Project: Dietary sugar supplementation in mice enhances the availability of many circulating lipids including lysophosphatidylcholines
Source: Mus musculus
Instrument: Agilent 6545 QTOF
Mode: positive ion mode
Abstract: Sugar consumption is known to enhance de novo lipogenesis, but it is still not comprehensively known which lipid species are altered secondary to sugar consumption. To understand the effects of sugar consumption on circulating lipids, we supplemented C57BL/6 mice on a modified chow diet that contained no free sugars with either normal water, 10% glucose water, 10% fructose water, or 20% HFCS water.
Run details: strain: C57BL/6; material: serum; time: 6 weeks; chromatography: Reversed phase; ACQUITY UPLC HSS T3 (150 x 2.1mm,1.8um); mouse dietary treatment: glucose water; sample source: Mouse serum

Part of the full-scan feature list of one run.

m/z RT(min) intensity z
286.9 15.03 3.5e2 -
304.3 15.04 1.1e3 -
716.4 15.07 3.4e2 -
936.6 15.07 3.1e2 -
449.4 15.08 4.2e2 -
792.6 15.09 6.2e2 -
572.4 15.11 4.7e2 -
878.6 15.12 4.2e2 -
469.4 15.12 3.8e2 -
883.5 15.12 4.6e2 -
794.6 15.12 4.3e2 -
793.6 15.12 3.2e2 -
704.5 15.14 3.4e2 -
733.9 15.16 8.2e2 1
445.4 15.16 4.0e2 -
1400.8 15.17 1.7e3 1
1422.8 15.17 1.5e3 1
736.6 15.17 6.0e2 -
832.9 15.17 3.5e2 -
864.5 15.20 3.1e2 -
778.5 15.21 1.3e3 -
779.5 15.23 5.8e2 -
979.5 15.23 4.1e2 -
469.5 15.24 4.8e2 -
430.4 15.24 3.0e2 -
818.5 15.25 4.7e2 -
1000.5 15.25 4.0e2 -
626.5 15.26 4.5e2 -
902.6 15.27 9.8e2 1
887.5 15.27 5.1e2 1
907.5 15.27 9.5e2 1
870.5 15.27 6.8e2 1
484.4 15.27 3.9e2 -
440.4 15.27 3.2e2 -
828.6 15.28 1.5e3 1
929.5 15.28 3.7e2 -
625.5 15.29 7.7e2 -
553.4 15.29 5.4e2 -
885.5 15.29 5.3e2 1
618.5 15.29 4.8e2 -
978.5 15.30 5.9e2 -
716.4 15.30 3.3e2 -
704.5 15.31 3.7e2 -
809.6 15.31 3.7e2 -
734.6 15.31 8.8e2 1
601.5 15.32 3.2e2 -
803.6 15.35 3.8e2 -
332.3 15.36 1.0e3 -
447.3 15.36 4.2e2 -
284.3 15.36 3.4e2 -
318.3 15.37 1.6e3 1
422.4 15.43 5.5e2 -
286.9 15.44 4.7e2 -
805.5 15.46 4.5e2 -
513.3 15.46 3.8e2 -
895.5 15.46 3.6e2 1
873.5 15.46 3.2e2 -
607.5 15.49 5.7e2 -
768.6 15.49 5.4e2 -
542.4 15.50 2.1e3 -
804.6 15.50 1.4e3 1
544.4 15.51 4.2e2 -
502.4 15.51 1.9e3 1
558.3 15.51 3.2e2 -
284.3 15.52 3.1e2 -
543.4 15.53 8.9e2 -
464.4 15.54 6.1e2 -
565.5 15.54 4.5e2 -
551.5 15.55 7.1e2 -
486.4 15.56 5.7e2 -
805.5 15.56 5.4e2 -
704.5 15.56 4.0e2 -
284.3 15.60 3.1e2 -
484.4 15.61 3.0e2 -
834.6 15.63 3.1e2 -
660.5 15.64 4.2e2 -
383.3 15.64 3.9e2 -
744.5 15.65 8.8e2 -
704.5 15.65 5.0e2 -
716.4 15.65 3.8e2 -
708.5 15.65 3.8e2 -
284.3 15.67 3.1e2 -
740.6 15.68 5.7e2 -
744.6 15.70 1.1e3 -
430.4 15.70 6.1e2 -
766.5 15.71 5.9e2 -
901.5 15.71 4.0e2 -
637.5 15.71 3.1e2 -
778.5 15.72 1.6e3 1
445.4 15.72 6.9e2 -
793.5 15.72 6.0e2 1
745.6 15.72 4.3e2 -
864.6 15.74 9.4e2 -
794.6 15.74 5.3e2 -
744.6 15.75 1.1e3 -
777.1 15.75 7.5e2 1
777.6 15.75 6.3e2 -
741.5 15.75 4.7e2 -
915.5 15.75 3.6e2 -
1048.5 15.75 5.0e2 1
